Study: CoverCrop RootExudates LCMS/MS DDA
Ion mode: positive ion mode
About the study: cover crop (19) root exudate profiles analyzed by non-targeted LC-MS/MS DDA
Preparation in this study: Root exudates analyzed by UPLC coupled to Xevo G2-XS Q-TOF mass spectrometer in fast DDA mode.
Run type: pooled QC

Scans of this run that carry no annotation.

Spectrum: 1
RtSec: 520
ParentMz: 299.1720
x: [95.0852,100.0730,107.0815,117.0715,129.0678,129.0778,131.0830,133.1022,141.0734,143.0854,147.1210,155.0868,156.0892,157.0996,159.1181,159.1279,169.0977,169.1073,171.1168,173.1318,173.1387,183.1158,185.1290,185.1378,195.1119,197.0943,197.1346,198.1357,210.1420,211.1487,212.1538,221.1332,223.1453,224.1565,253.1951,254.1992]
h: [4,3,3,18,5,5,7,21,11,8,3,100,7,3,37,10,10,10,8,5,9,16,5,6,3,3,39,3,5,53,5,10,3,5,96,8]

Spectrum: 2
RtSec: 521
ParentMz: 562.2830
x: [562.3029,562.3461]
h: [100,1]

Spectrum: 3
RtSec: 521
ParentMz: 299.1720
x: [95.0865,100.0751,100.0822,117.0699,117.0814,129.0679,129.0795,131.0875,133.1011,141.0704,143.0836,143.0922,147.1159,154.0691,155.0869,156.0908,157.1013,159.1177,169.0987,169.1098,171.1190,173.1349,174.1319,181.0997,183.1206,185.1333,197.1325,210.1381,210.1484,211.1486,212.1529,225.1683,238.1708,253.1963,254.2022,269.1284]
h: [4,8,5,13,3,4,4,10,23,15,6,10,3,3,96,11,4,33,13,6,5,16,6,5,21,4,32,6,5,54,6,3,5,100,12,3]

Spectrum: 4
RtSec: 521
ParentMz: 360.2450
x: [60.0430,60.0466,60.0516,61.0482,70.0279,88.0378,88.0452,106.0506,133.0997,135.0867,147.0787,161.0970,162.1326,196.0502,199.0924,217.1281,239.0819,240.2267,241.0993,246.2445,255.1725,261.0345,267.1467,273.1232,274.1084,276.0525,278.1951,278.2382,279.2535,283.1773,315.1977,319.1946,324.2545,342.2534,342.2673,360.2486]
h: [8,6,11,2,3,15,9,100,3,3,3,2,2,3,2,3,3,2,2,2,2,3,2,2,2,2,2,2,3,2,4,3,3,4,2,9]

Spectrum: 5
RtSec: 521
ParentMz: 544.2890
x: [128.0342,185.0431,203.0566,203.0635,244.0786,275.1084,290.0846,290.1008,291.0917,321.2256,364.2419,364.2668,382.2570,383.2603,422.6968,448.3189,449.3052,485.3097,526.3366]
h: [5,8,15,5,6,3,68,13,4,3,22,5,100,18,3,4,3,4,3]

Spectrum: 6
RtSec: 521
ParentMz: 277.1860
x: [79.0552,80.0596,81.0749,91.0549,93.0708,94.0741,95.0562,95.0881,100.0808,105.0681,105.0797,107.0832,107.0910,117.0727,119.0841,121.1003,121.1105,131.0857,133.1022,135.1119,135.1205,147.1191,161.0985,161.1333,171.1152,179.1433,201.0370,201.0504,203.0870,203.1029,205.0889,220.1319,249.0976,249.1396,262.0790,277.1860]
h: [33,7,11,28,100,9,8,7,9,8,10,10,21,7,9,31,13,7,11,8,18,8,10,8,8,8,12,45,7,9,9,7,7,7,7,11]

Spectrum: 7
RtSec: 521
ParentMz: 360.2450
x: [60.0459,70.0294,78.9949,88.0370,88.0416,100.1163,106.0506,106.0600,106.0791,107.0554,109.1048,121.1012,128.0590,131.0861,145.0927,147.1001,160.1228,176.0476,187.1404,215.1363,235.1386,237.0034,245.1331,249.8710,251.2453,259.1903,266.2426,268.2654,278.1288,282.2095,286.2601,291.2078,294.1193,315.2245,324.2506,342.2559]
h: [19,4,10,6,19,4,100,17,5,6,5,4,4,4,4,6,4,4,5,5,4,4,4,4,5,6,4,4,14,4,4,4,4,4,6,6]

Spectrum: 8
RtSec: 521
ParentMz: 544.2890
x: [101.0650,128.0343,133.0222,154.0889,170.0548,174.1011,185.0482,203.0548,203.0625,244.0910,275.1215,279.1620,290.0843,343.1266,351.1575,357.1461,358.2167,364.2463,364.2586,370.7060,375.3286,379.1819,382.2578,383.2465,383.2596,420.1699,431.2638,439.3355,445.3758,453.2654,455.3522,457.2982,491.3583,505.1531,523.3245,527.2850]
h: [3,7,4,4,3,3,8,7,4,6,3,3,51,4,3,4,7,39,11,4,9,5,100,6,10,4,3,3,3,5,3,3,3,5,6,7]

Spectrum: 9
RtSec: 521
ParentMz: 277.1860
x: [67.0553,79.0528,79.0577,91.0528,93.0702,95.0551,95.0882,101.0617,105.0691,107.0914,109.0707,117.0678,119.0870,123.1189,131.0804,134.0768,135.1212,135.1291,147.1207,161.1402,175.9238,176.1589,182.0830,189.0797,201.0473,201.0575,204.1378,211.1608,220.1104,229.0980,234.1387,235.1399,247.2089,248.1412,250.1672,260.1523]
h: [23,14,19,46,75,12,25,18,23,29,14,13,60,17,17,20,14,20,17,20,10,11,11,19,100,24,10,17,19,13,12,20,13,22,14,21]

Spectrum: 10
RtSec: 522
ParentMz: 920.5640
x: [87.0436,89.0568,89.0671,105.0684,119.0503,133.0872,165.0932,175.0992,177.1145,219.1218,221.1397,251.1417,265.1707,269.1499,309.1848,313.1769,441.2731,445.2707,447.3010,489.2907,533.3295,584.8344,598.3568,647.8400,684.4212,686.3704,723.4719,770.8212,773.2352,799.4752,835.2000,870.0364,903.5274,903.5594,904.5502,920.5609]
h: [1,1,4,3,2,18,1,3,3,2,2,2,6,5,2,1,2,2,2,3,1,2,4,1,1,1,1,2,2,2,1,3,14,9,7,100]

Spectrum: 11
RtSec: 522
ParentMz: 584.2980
x: [584.3162]
h: [100]

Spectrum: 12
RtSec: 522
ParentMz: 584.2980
x: [584.2708,584.3152,584.3946]
h: [1,100,1]
